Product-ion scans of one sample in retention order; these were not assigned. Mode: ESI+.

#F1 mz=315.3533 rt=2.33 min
strong (>30%): 162.9776 164.9267 172.9637 180.9857 199.0014 240.9929 259.0781 274.1440 312.2459 313.2131

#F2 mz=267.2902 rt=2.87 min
strong (>30%): 50.0381 105.0694 121.0660 137.0610 185.0714 187.1533 189.0963 249.1608 265.1382 265.1777

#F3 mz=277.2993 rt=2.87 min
strong (>30%): 105.0714 127.1260 162.0932 167.1053 187.0390 205.0358 233.2098 234.0522 275.1268 275.1787

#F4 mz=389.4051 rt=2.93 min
strong (>30%): 205.1315
medium (5-30%): 144.0034 178.1213 182.0898 206.1332 216.1415 355.1936 369.0723 372.1972 387.1907

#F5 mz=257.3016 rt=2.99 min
strong (>30%): 123.0846 134.9566 147.0250 157.9674 175.1234 183.1344 184.0792 188.0526 241.0991 255.1750

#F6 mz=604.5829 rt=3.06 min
strong (>30%): 166.0922 195.0688 261.0912 273.0713 482.3080 483.2916 497.8024 595.8412 596.3148 602.2763

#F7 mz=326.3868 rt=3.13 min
strong (>30%): 136.9785 148.0764 151.1819 160.0894 167.0075 222.1950 287.3311 291.1989 302.2617 324.0921

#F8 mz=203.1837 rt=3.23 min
strong (>30%): 101.9279 112.9326 114.9567 142.0735 153.0763 162.0792 162.9703 167.1051 169.9523 174.9733

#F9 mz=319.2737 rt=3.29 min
strong (>30%): 188.0536 205.0806
medium (5-30%): 91.1162 156.0826 206.0790 260.1033 276.1699 295.0645 317.1700 317.2574

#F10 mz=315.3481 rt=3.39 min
strong (>30%): 175.1157 213.1660 235.1818 251.1308 277.1779 278.1969 287.1414 295.1938 296.2159 313.2165

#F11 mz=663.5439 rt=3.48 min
strong (>30%): 344.1469 528.7020 540.2722 541.2894 542.2866 561.1731 570.2830 573.8613 583.2844 653.3764

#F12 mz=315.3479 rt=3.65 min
strong (>30%): 201.0345 202.1687 235.1297 313.2057 313.2662 313.3272
medium (5-30%): 155.1143 189.1294 189.1705 236.1361

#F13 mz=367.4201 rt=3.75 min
strong (>30%): 197.2018 281.2586 282.2609 283.2260
medium (5-30%): 123.1198 157.8223 186.0452 207.0959 223.0005 305.1828

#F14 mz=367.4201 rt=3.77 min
strong (>30%): 197.2022 281.2584
medium (5-30%): 168.0177 184.9341 198.2033 211.9919 282.2628 308.9812 339.2753 365.1494

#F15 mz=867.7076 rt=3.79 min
strong (>30%): 453.1684 454.1729
medium (5-30%): 404.0210 453.4616 455.1679 520.2070 544.3923 824.8060 835.0027 863.2133

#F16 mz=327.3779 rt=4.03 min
strong (>30%): 137.0954 169.0894 210.1041 215.1037 229.1656 250.1485 285.2772 286.2787 305.9230 325.1473

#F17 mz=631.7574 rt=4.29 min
strong (>30%): 327.2496
medium (5-30%): 153.1381 204.1052 241.1364 328.2542 329.2577 399.1746 413.1522 597.8334 617.4261

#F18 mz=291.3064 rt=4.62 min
strong (>30%): 160.1349 232.1310 246.1258 247.1332 262.1400
medium (5-30%): 138.0193 140.1075 223.1454 240.1520 248.1327

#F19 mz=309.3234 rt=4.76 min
strong (>30%): 235.1314
medium (5-30%): 121.0605 122.1112 135.0414 178.1357 189.0857 194.1261 236.1336 285.0666 307.1653

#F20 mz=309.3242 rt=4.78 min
strong (>30%): 235.1317
medium (5-30%): 121.0629 149.0930 194.1282 195.1318 196.1324 236.1337 265.1703 290.8843 291.1957

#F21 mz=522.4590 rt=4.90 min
strong (>30%): 139.0311 238.0295 260.1207 284.1168 311.9413 379.6556 469.8501 479.1987 498.1010 508.5011

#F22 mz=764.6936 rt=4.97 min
strong (>30%): 147.9927 175.1220 335.2385 546.2935 630.8952 689.3731 690.3705 705.0379 706.0473 708.3913

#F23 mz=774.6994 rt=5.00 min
strong (>30%): 326.1007 411.2816 436.2341 536.1630 556.2986 565.2809 608.3046 699.3856 717.3881 772.3199

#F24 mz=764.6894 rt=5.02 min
strong (>30%): 627.3078 689.3638 690.3782
medium (5-30%): 357.1566 409.2470 431.2292 476.8622 486.1938 517.2374 580.2866

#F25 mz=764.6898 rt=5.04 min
strong (>30%): 134.0969 431.2357 517.2386 546.2929 689.3680 690.3635
medium (5-30%): 356.1611 409.2488 642.2974 661.3776

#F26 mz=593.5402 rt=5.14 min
strong (>30%): 134.0951 409.2132 410.2155
medium (5-30%): 120.0800 121.0745 220.1322 221.1366
weak (<5%): 119.0709 154.0742 346.1992

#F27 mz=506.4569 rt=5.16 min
strong (>30%): 131.0858 210.1117 271.1477 318.7914 412.3400 450.2671 470.2932 471.2916 503.3065 504.2609

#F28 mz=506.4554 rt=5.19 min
strong (>30%): 105.0706 176.0799 249.0724 299.1255 321.1047 335.2109 337.8388 415.1973 446.1853 470.2763

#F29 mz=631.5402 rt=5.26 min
strong (>30%): 166.1234 196.1311 234.1063 325.2159 560.3482 573.3442 574.3506 575.3300 595.3214 597.3199

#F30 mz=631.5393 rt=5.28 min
strong (>30%): 148.0546 166.1221 196.1358 202.1023 226.9470 325.2108 573.3455 574.3453 575.3259 595.3324

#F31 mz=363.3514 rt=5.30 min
strong (>30%): 132.1038 156.9898 189.0874 227.9644 241.1235 242.9901 302.8155 320.1393 335.6920 361.2371

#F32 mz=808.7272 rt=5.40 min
strong (>30%): 355.2661 431.2284 546.2930 562.2719 574.3430 686.3315 687.3171 691.3865 719.3774 720.3788

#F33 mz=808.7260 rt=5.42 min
strong (>30%): 301.1793 410.3088 431.2261 546.2847 670.3256 712.3762 719.3759 720.3703 737.3905 738.3828

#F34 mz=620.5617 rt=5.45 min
strong (>30%): 273.1205 355.1627 376.2056 465.2446 532.2932 541.3035 550.3121
medium (5-30%): 389.2499 394.6819 543.3057

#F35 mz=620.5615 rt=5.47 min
strong (>30%): 134.0937 216.1385 288.1580 355.1615 483.2249 541.2888 550.3011
medium (5-30%): 135.1033 266.1220 388.2180

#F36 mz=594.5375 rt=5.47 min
strong (>30%): 244.1344
medium (5-30%): 134.0999 252.1194 279.1821 300.8121 355.2257 363.1622 413.2111 441.0081 509.2920

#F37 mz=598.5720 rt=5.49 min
strong (>30%): 244.1340 355.2221
medium (5-30%): 134.0946 245.1356 268.0749 356.2228 509.3026 519.3206
weak (<5%): 421.1887 596.3233

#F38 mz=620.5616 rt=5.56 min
strong (>30%): 288.1562 355.1642 356.1666
medium (5-30%): 134.0976 266.1147 428.1839 465.2516 482.2270 498.2237 532.2806

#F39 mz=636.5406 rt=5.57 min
strong (>30%): 109.0651 175.0738 220.9904 237.1497 257.1678 291.1564 294.9404 316.2548 522.7714 530.1212

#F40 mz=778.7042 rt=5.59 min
strong (>30%): 249.1338 361.2393 413.2119 449.2490 474.1106 546.2924 640.3196 689.3671 716.1520 766.3715

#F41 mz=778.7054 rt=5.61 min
strong (>30%): 431.2288 546.2976 689.3694 707.3724
medium (5-30%): 386.2335 432.2325 640.3062 656.2952 690.3680 691.3766

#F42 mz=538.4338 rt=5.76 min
strong (>30%): 112.0780 129.0537 192.1104 223.0275 258.1679 278.1400 281.1645 300.1163 447.2528 530.3422

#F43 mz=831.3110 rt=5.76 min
strong (>30%): 426.9955 428.9912
medium (5-30%): 148.0529 221.9910 333.0592 369.0375 371.0325 428.0014 429.9958 430.9916

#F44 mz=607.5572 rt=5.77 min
strong (>30%): 134.0969 423.2278
medium (5-30%): 120.0803 135.1002 234.1475 235.1487 399.0905 422.1826 424.2307 605.4211

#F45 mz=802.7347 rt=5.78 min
strong (>30%): 395.2208 438.2022 439.1937 601.0599 694.3425 727.4100 728.4134 756.4905 758.4261 791.8800

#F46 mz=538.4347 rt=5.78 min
strong (>30%): 150.0470 325.1632 337.2130 408.1705 519.2168
medium (5-30%): 156.0875 258.1457 332.9518 410.1698 422.8781

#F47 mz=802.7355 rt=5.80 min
strong (>30%): 154.0879 158.0199 274.1439 387.2186 569.2889 694.3418 695.3437 727.4070 727.4631 728.4046

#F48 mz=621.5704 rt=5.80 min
strong (>30%): 354.2244 356.2154 376.2025 465.2503 532.2915 550.3048 551.3040 552.3011 553.3049 619.3406

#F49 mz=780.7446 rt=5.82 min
strong (>30%): 283.2051 311.1959 359.1976 472.2763 473.2848
medium (5-30%): 214.1457 284.2061 306.9517 442.2696 778.4195

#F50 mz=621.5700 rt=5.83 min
strong (>30%): 376.1994 378.1999 465.2528 466.2508 467.2454 532.2889 534.2905 550.2942 551.3130
medium (5-30%): 533.3002

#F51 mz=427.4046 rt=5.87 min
strong (>30%): 367.2256 368.2276
medium (5-30%): 107.0857 253.1033 335.0638 336.6901 346.1935 374.9926 424.2160 425.2272

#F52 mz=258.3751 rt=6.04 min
strong (>30%): 256.2992
medium (5-30%): 127.0699 158.8712 159.1472 187.1239 213.1378 217.9575 243.1407 246.1718 256.2586

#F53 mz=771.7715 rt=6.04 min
strong (>30%): 91.9156 253.1255 277.1584 337.2124 362.9321 409.0164 430.2495 594.8120 608.9773 693.2774

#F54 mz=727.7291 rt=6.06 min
strong (>30%): 158.9616 269.1875 271.1530 309.2488 320.1345 325.8449 365.0994 467.2391 475.2597 507.3388

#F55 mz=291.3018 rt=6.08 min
strong (>30%): 149.0253 160.1326 273.2152
medium (5-30%): 145.1043 220.9397 229.1885 257.1561 267.1515 274.2220 289.2253

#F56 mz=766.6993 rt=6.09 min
strong (>30%): 133.0878 168.0409 248.2150 415.3063 433.2461 476.0283 642.2842 663.3923 691.3766 692.4122

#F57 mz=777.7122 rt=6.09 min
strong (>30%): 161.0608 281.2181 285.1757 343.2169 346.1590 506.2645 574.9363 688.4517 733.4033 775.4217

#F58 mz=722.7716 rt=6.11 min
strong (>30%): 133.0845 191.1107 247.2029 271.1369 291.2250 302.1812 333.2213 376.2620 473.2194 473.7606

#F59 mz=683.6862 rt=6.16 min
strong (>30%): 187.9169 257.1459 266.1602 271.1563 291.1898 342.1889 413.2769 418.9224 604.2439 614.7260

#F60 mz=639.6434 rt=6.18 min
strong (>30%): 134.0974 211.1443 243.1193 250.1968 258.1489 432.0389 436.0266 442.8332 504.8462 563.8174

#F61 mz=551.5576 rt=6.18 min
strong (>30%): 179.1440 180.9862 201.0733 374.2309 445.6597 454.2397 475.6593 479.2590 495.1963 503.9034

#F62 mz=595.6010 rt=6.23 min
strong (>30%): 255.9479 301.1480 303.1400 309.2036 310.2120 396.3370 397.2288 469.2390 509.2782 575.3990

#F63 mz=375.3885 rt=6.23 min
strong (>30%): 149.1320 191.1080 219.0726 235.1232 273.1884 284.1618 295.0540 295.2351 329.2517 373.2171

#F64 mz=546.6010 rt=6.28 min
strong (>30%): 176.0287 200.1744 247.2064 403.2035 418.7153 424.6847 529.3695 530.3730 532.3883 544.2521

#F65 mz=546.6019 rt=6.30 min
strong (>30%): 529.3773
medium (5-30%): 122.0650 192.1575 199.0331 276.1960 400.1251 403.2291 475.3125 495.3029 530.3849

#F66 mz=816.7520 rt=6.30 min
strong (>30%): 195.1228 274.1507 361.2590 364.2109 401.2921 463.8441 499.3184 549.0901 770.4326 813.1405

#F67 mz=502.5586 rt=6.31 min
strong (>30%): 248.1775 359.2024 363.1865 394.0156 421.2167 433.7572 456.5328 485.3466 496.2997 500.2718

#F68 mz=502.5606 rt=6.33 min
strong (>30%): 359.2082 485.3491
medium (5-30%): 142.0623 165.0992 186.0862 227.0932 234.1148 350.1894 370.2123 486.3540

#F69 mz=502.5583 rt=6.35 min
strong (>30%): 359.2073 421.2205 485.3497 486.3487
medium (5-30%): 155.0730 177.1129 211.1359 243.0793 288.9211 386.7707

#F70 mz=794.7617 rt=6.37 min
strong (>30%): 194.1177 228.1584 297.2193 325.2124 374.2148
medium (5-30%): 212.1281 298.2212 373.2195 486.3058 584.3759

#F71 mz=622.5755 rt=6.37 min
strong (>30%): 266.1194 290.1721 343.1817 355.1653 437.1970 439.1295 465.2414 546.3622 550.3141 579.3845

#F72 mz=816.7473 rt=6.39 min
strong (>30%): 274.1393 452.2170 453.2211 470.2270 583.3179 703.3652 708.3574 709.3776 741.4180 742.4195

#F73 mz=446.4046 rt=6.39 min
strong (>30%): 98.0573 136.0480 139.0794 162.1011 236.0172 287.1609 349.0651 357.1745 363.9030 425.6896

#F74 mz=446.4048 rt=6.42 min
strong (>30%): 119.0864 161.0968 275.2080 376.2553 410.2690 425.7042 430.2347 438.2241 443.3340 443.3698

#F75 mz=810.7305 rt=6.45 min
strong (>30%): 133.9748 141.0982 462.2200 487.3206 500.0455 548.3087 708.3569 721.3929 739.3848 794.4719

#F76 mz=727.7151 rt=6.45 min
strong (>30%): 375.2523 376.2536
medium (5-30%): 169.0998 331.2287 332.2247 377.2636 394.2679 418.2650 419.1950 420.1952

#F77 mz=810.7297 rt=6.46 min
strong (>30%): 127.0540 236.9577 309.2021 548.2986 561.3431 616.3051 721.3942 722.3922 736.7234 739.4039

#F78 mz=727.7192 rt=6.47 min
strong (>30%): 375.2514 376.2539
medium (5-30%): 226.9493 331.2254 357.2100 377.2404 419.1855 421.1781 431.2060 725.5483

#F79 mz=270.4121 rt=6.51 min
strong (>30%): 128.9561 132.9244 141.1715 155.1068 157.1030 159.0016 214.9079 230.2592 239.0541 246.0914

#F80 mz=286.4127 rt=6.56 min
strong (>30%): 103.0756 144.1061 162.1151 207.0388 221.2307 243.9206 268.3024 277.0997 284.2949 284.3290

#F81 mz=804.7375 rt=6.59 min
strong (>30%): 183.1230 252.1365 298.1387 355.7487 357.1724 373.8707 492.8683 570.2975 628.8701 670.0376

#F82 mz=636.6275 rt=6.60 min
strong (>30%): 158.9675 191.1492 277.1959 297.2336 332.2318 343.2106 533.2819 618.8959 633.4597 634.4480

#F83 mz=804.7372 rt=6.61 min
strong (>30%): 281.1186 288.9181 302.1406 512.2931 558.2549 575.0206 575.8464 606.3041 741.7326 794.9849

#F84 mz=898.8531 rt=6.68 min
strong (>30%): 156.0996 180.0481 226.9535 357.1240 376.2247 439.3502 461.1858 795.4700 796.4926 880.5667

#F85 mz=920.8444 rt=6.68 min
strong (>30%): 187.1160 226.9507 232.9381 481.4156 583.8955 591.2552 706.3220 848.5109 849.5117 850.5298

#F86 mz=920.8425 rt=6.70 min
strong (>30%): 325.0669 363.8470 417.1584 430.9450 460.1931 609.2585 724.3332 781.8438 848.5115 849.5204

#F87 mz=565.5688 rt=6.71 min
strong (>30%): 170.0946 214.0946 263.1600 307.0989 351.1957 362.9263 363.9306 407.9525 414.7359 443.3540

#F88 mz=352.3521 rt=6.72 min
strong (>30%): 143.1069 163.0765 165.0874 170.0932 199.1198 203.0982 229.1604 273.1721 332.7454 350.3461

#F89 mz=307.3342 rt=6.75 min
strong (>30%): 305.1591 305.2115 305.2417
medium (5-30%): 173.1313 191.9367 223.1168 227.1350 235.1294 237.1352 305.3132

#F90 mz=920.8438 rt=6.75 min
strong (>30%): 213.1614 285.1930 512.9907 551.8702 565.9531 609.2717 724.3538 848.5145 849.5409 919.0992

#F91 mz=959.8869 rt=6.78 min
strong (>30%): 147.0806 248.1117 250.1837 255.1370 315.2699 317.1911 423.2194 466.1712 835.4495 943.5442

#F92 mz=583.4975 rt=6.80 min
strong (>30%): 248.0083 296.2300 437.2329 437.2673 468.2546 495.2446 511.2623 541.2833 542.2781 564.0991

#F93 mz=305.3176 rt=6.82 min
strong (>30%): 140.0412 149.0246 149.9758 157.1031 223.1761 236.8961 250.2253 250.8110 280.0052 303.1596

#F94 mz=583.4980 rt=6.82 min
strong (>30%): 157.1179 268.2260 295.2201 305.1106 305.2053 395.2361 437.2295 438.7287 495.2363 510.2643

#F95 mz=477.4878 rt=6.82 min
strong (>30%): 111.0372 179.0851 250.1655 297.1875 310.9395 368.6946 414.2684 458.2278 475.2023 475.2826

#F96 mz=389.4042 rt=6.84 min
strong (>30%): 149.0210 197.1009 231.1136 283.1582 316.0868 362.3084 370.2554 385.1848 387.1584 387.2468

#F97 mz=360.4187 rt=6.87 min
strong (>30%): 328.2655 329.2662
medium (5-30%): 105.0691 106.0726 122.0954 148.0773 190.1188 217.1390 218.1560 330.2604

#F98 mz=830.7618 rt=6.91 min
strong (>30%): 261.1820 262.8954 273.1721 334.9921 369.1186 377.1897 389.2089 557.7606 692.3602 722.3842

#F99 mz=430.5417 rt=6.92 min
strong (>30%): 207.0701 226.9549 245.1119 271.1533 289.2187 311.2924 347.1432 393.1913 404.8400 411.3095

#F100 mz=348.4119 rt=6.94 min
strong (>30%): 107.0603 201.0925 219.2106 265.9915 297.0155 301.1342 302.9149 303.2267 328.2814 345.2478

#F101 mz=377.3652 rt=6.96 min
strong (>30%): 375.2512
medium (5-30%): 162.0993 224.8431 234.1382 271.2052 275.1118 299.1862 331.2726 355.1770 375.2095

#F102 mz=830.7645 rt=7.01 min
strong (>30%): 163.0763 288.1559 452.2192 492.9153 708.3579 709.3550 734.4060 755.4330 756.4412 827.4122

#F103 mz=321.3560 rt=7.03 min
strong (>30%): 133.0982 147.0824 188.1589 219.1806 243.1525 244.1122 274.1882 277.1680 305.2527 319.2298

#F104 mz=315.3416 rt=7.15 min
strong (>30%): 110.1056 139.0744 143.0777 225.1768 250.9010 253.0867 267.1502 279.2351 296.2981 313.2072

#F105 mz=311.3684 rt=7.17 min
strong (>30%): 95.0832 105.8794 151.0662 155.1059 165.0150 192.8517 251.1438 264.0244 309.2089 309.2404

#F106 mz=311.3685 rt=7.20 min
strong (>30%): 295.2237 309.2011
medium (5-30%): 109.1036 137.0941 226.9628 240.2446 242.0521 290.1418 309.1482 309.2381

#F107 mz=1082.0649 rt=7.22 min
strong (>30%): 189.0876 200.2123 289.9281 355.1872 412.9046 533.9584 636.3721 865.8999 938.8259 1038.0295

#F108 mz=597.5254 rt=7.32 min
strong (>30%): 368.2375 465.2490 556.3120 569.2785 570.2648 595.3843
medium (5-30%): 168.9743 309.2345 370.0725 468.8911

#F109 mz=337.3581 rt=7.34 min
strong (>30%): 263.1623
medium (5-30%): 121.0628 193.1204 194.1249 222.1592 223.1634 237.1476 264.1656 319.2243
weak (<5%): 165.0907

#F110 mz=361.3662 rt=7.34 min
strong (>30%): 235.1317 274.1896 315.1927
medium (5-30%): 233.1553 234.1255 234.1571 236.1346 286.3147 291.1897 359.2192

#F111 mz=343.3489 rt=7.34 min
strong (>30%): 117.0687 128.0622 141.0737 155.0835 165.1608 185.1333 199.0618 199.1132 341.2099 341.2755

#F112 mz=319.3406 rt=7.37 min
strong (>30%): 121.1019 159.1121 171.1190 185.1336 197.1275 257.1931 275.2007 276.2037 303.2304 317.2061

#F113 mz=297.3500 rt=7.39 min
strong (>30%): 251.2005
medium (5-30%): 95.0843 109.1013 133.1019 167.1427 215.1800 223.2019 233.1892 252.2055
weak (<5%): 145.1021

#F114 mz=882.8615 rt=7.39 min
strong (>30%): 555.3267 556.3272 640.3726 767.4774 768.4817
medium (5-30%): 182.1188 213.1540 527.3287 641.3793 769.4674

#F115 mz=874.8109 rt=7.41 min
strong (>30%): 319.2267 337.2485 646.3442 690.4025 755.4430 762.4622 773.4652 812.4862 813.5187 857.4805

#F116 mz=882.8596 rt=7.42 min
strong (>30%): 767.4749
medium (5-30%): 109.1037 182.1175 389.1549 537.3016 555.3232 556.3239 640.3832 641.3832 768.4768

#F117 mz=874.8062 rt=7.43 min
strong (>30%): 140.9581 263.0978 297.2377 454.2015 601.7680 646.3464 647.3437 773.4243 774.4427 856.4806

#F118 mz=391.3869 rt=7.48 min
strong (>30%): 388.2493 389.2509
medium (5-30%): 115.9542 139.1121 149.0253 167.0331 179.0683 232.9338 262.1773 353.2817

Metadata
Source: Cyanobacteria
Mass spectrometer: maXis
Preparation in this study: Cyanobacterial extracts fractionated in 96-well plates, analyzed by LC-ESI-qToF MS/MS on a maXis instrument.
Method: LC-ESI-qToF MS/MS, maXis
Title: Cyanobacteria
